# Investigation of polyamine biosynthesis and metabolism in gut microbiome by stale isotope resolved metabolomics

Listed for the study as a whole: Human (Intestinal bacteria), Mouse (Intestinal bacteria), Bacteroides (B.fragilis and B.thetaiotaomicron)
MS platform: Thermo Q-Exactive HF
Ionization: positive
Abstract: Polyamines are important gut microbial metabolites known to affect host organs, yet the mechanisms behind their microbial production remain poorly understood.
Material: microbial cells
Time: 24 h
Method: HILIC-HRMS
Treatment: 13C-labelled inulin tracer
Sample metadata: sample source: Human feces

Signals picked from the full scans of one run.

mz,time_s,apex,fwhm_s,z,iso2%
132.056,392,3.2e5,4,-,-
80.050,394,2.2e6,3,-,-
70.066,394,1.2e6,2,-,-
118.090,394,7.0e5,5,-,-
118.052,394,3.1e5,5,-,-
118.119,394,2.1e5,11,-,-
118.082,395,5.0e5,4,-,-
630.324,395,3.9e5,12,1,-
152.074,396,1.4e6,4,-,-
288.203,396,1.1e6,20,-,-
361.244,396,8.2e5,33,-,-
131.090,396,7.6e5,6,-,-
247.129,396,2.4e5,25,-,-
132.056,396,2.1e5,6,-,-
70.066,397,1.6e6,2,-,-
150.067,397,1.7e6,13,-,-
118.083,397,6.6e5,3,-,-
186.160,397,4.1e5,11,-,-
119.083,397,3.7e5,9,-,-
284.135,397,2.8e5,22,-,-
80.050,397,2.1e6,6,-,-
133.086,397,1.3e6,10,-,-
118.082,397,6.3e5,3,-,-
84.081,397,4.9e5,6,-,-
129.130,397,4.5e5,3,-,-
116.066,397,2.3e5,7,-,-
104.071,398,5.9e5,10,-,-
73.065,400,1.7e6,4,-,-
127.123,401,1.8e6,5,1,-
160.097,401,1.8e6,17,1,-
131.090,401,1.2e6,14,-,-
136.106,401,7.3e5,15,-,-
243.109,401,7.2e5,22,1,-
371.101,401,6.9e5,4,1,20
84.081,401,6.3e5,1,-,-
221.168,401,3.2e5,21,-,-
116.067,401,2.9e5,7,-,-
245.161,401,2.8e5,17,-,-
131.136,401,2.7e5,10,-,-
186.221,401,2.5e5,16,-,-
172.152,401,2.4e5,5,-,-
137.132,401,2.1e5,1,-,-
129.130,402,5.6e5,10,-,-
346.228,402,3.3e5,17,-,-
118.083,402,2.9e5,2,-,-
118.078,403,2.2e5,1,-,-
118.082,404,2.2e5,2,-,-
80.050,405,2.0e6,3,-,-
127.123,405,1.6e6,7,-,-
84.081,405,5.8e5,5,-,-
193.118,405,2.9e5,9,-,-
116.066,405,6.7e5,5,-,-
425.162,405,3.2e5,14,-,-
116.067,405,8.1e5,3,-,-
217.154,405,5.8e5,16,-,-
116.063,405,2.7e5,1,-,-
389.203,405,2.2e5,26,-,-
219.161,406,3.2e5,17,-,-
345.224,406,1.6e6,18,-,-
473.308,406,2.1e5,16,-,-
84.081,407,3.8e5,5,-,-
117.068,409,4.4e5,5,-,-
116.066,409,1.1e6,3,-,-
116.064,409,3.4e5,2,-,-
130.050,410,2.3e6,5,-,-
153.054,410,2.8e5,7,-,-
134.045,410,2.5e5,11,-,-
176.092,410,2.2e5,13,-,-
132.057,410,2.2e5,8,-,-
163.053,410,2.0e5,10,-,-
80.050,410,2.4e6,6,1,-
73.065,410,1.7e6,6,-,-
116.067,410,1.4e6,4,-,-
116.037,410,4.6e5,2,-,-
403.181,410,2.5e5,15,-,-
182.092,410,2.3e5,14,-,-
117.139,410,2.2e5,9,-,-
267.120,410,1.1e6,10,1,-
152.074,413,9.8e5,3,-,-
72.081,413,7.3e5,2,-,-
119.081,413,4.0e5,7,-,-
74.061,413,2.3e6,4,-,-
646.322,414,3.0e5,8,1,-
786.163,414,2.7e5,3,1,-
166.072,416,2.5e6,10,1,17
118.075,416,2.2e6,19,1,28
116.074,416,2.2e6,4,-,-
152.074,416,1.6e6,5,-,-
116.076,416,1.6e6,5,-,-
116.038,416,1.5e6,2,-,-
194.117,416,1.2e6,10,1,-
60.045,416,9.4e5,3,-,-
130.159,416,8.9e5,9,-,-
119.081,416,7.7e5,5,-,-
72.081,416,6.9e5,3,-,-
79.022,416,4.5e5,1,-,-
121.087,416,2.7e5,2,-,-
164.056,416,2.6e5,4,-,-
117.091,416,2.4e5,2,-,-
83.061,416,2.2e5,2,-,-
115.076,416,2.2e5,1,-,-
102.124,416,2.1e5,10,-,-
137.055,416,2.0e5,6,-,-
117.068,418,6.3e5,1,-,-
349.190,419,2.0e5,10,-,-
116.037,420,9.9e5,8,-,-
116.103,421,1.1e6,3,1,-
130.050,421,1.0e6,3,-,-
152.074,421,7.8e5,1,-,-
119.081,421,6.3e5,3,-,-
120.084,421,4.7e5,11,-,-
79.022,421,3.2e5,4,-,-
117.077,421,3.1e5,10,-,-
116.083,421,2.7e5,1,-,-
116.089,421,2.2e5,3,-,-
136.076,422,7.5e5,6,-,-
117.077,423,2.8e5,2,-,-
116.039,424,5.6e5,5,1,-
152.074,425,9.8e5,2,-,-
174.160,425,3.3e5,13,-,-
394.222,425,2.6e5,5,-,-
121.087,425,2.4e5,2,-,-
308.243,425,2.4e5,10,-,-
246.108,425,2.0e5,2,-,-
73.065,426,2.2e6,2,-,-
103.131,426,1.6e6,3,-,-
117.068,426,1.5e6,13,-,-
133.086,426,1.5e6,2,-,-
145.122,426,4.8e5,4,-,-
79.022,426,2.7e5,2,-,-
99.081,426,2.5e5,2,-,-
121.087,426,2.2e5,3,-,-
160.126,427,2.2e5,5,-,-
318.165,427,2.1e5,5,-,-
346.172,427,2.0e5,7,-,-
516.228,428,1.2e6,11,1,-
388.255,428,2.7e5,5,-,-
416.261,428,2.2e5,15,-,-
191.130,428,2.5e6,16,1,-
171.149,428,2.2e6,81,-,-
152.074,428,9.5e5,5,-,-
150.067,428,8.4e5,5,-,-
190.126,428,5.4e5,9,-,-
327.158,428,5.2e5,8,-,-
582.324,428,4.7e5,14,1,-
119.049,428,3.1e5,4,-,-
135.101,428,2.9e5,4,-,-
247.658,428,2.2e5,2,-,-
229.118,428,2.1e5,3,-,-
116.067,428,2.4e6,4,-,-
103.131,428,2.2e6,8,-,-
74.097,428,2.1e6,5,-,-
231.134,428,2.0e6,17,-,-
118.077,428,1.8e6,15,-,-
116.037,428,1.2e6,2,-,-
116.104,428,1.2e6,4,-,-
116.077,428,8.1e5,1,-,-
119.081,428,7.5e5,2,-,-
117.077,428,3.8e5,5,-,-
121.087,428,2.1e5,1,-,-
289.964,429,2.4e5,8,-,-
160.126,429,4.2e5,3,-,-
137.132,429,2.1e5,2,-,-
284.117,429,2.0e5,8,-,-
372.101,429,2.0e5,2,-,-
116.103,430,4.8e5,2,-,-
136.021,432,2.4e6,38,-,-
143.081,432,2.3e6,11,-,-
116.067,432,1.9e6,2,-,-
150.067,432,1.3e6,3,-,-
117.068,432,1.1e6,2,1,-
160.126,432,9.7e5,4,-,-
274.092,432,4.6e5,12,-,-
163.133,432,3.4e5,10,-,-
127.112,432,3.4e5,10,-,-
182.072,432,3.2e5,2,-,-
256.165,432,2.9e5,4,-,-
187.126,432,2.8e5,1,-,-
166.086,432,2.8e5,3,-,-
182.091,432,2.6e5,2,-,-
150.058,432,2.4e5,10,-,-
182.089,432,2.4e5,3,-,-
137.132,432,2.1e5,2,-,-
160.126,432,4.0e5,5,-,-
408.176,432,2.8e5,22,1,-
161.139,433,2.7e5,3,-,-
247.658,433,2.3e5,4,-,-
190.144,433,2.3e5,5,-,-
146.081,433,2.1e5,3,-,-
148.042,433,2.0e5,3,-,-
74.061,434,2.2e6,4,-,-
294.181,436,9.0e5,11,-,-
261.200,436,8.0e5,15,1,-
119.049,436,5.2e5,9,-,-
137.079,436,4.6e5,7,-,-
319.284,436,2.6e5,7,-,-
159.096,436,2.5e5,9,-,-
372.101,436,2.2e5,7,-,-
135.068,436,2.1e5,2,-,-
265.213,437,3.7e5,13,-,-
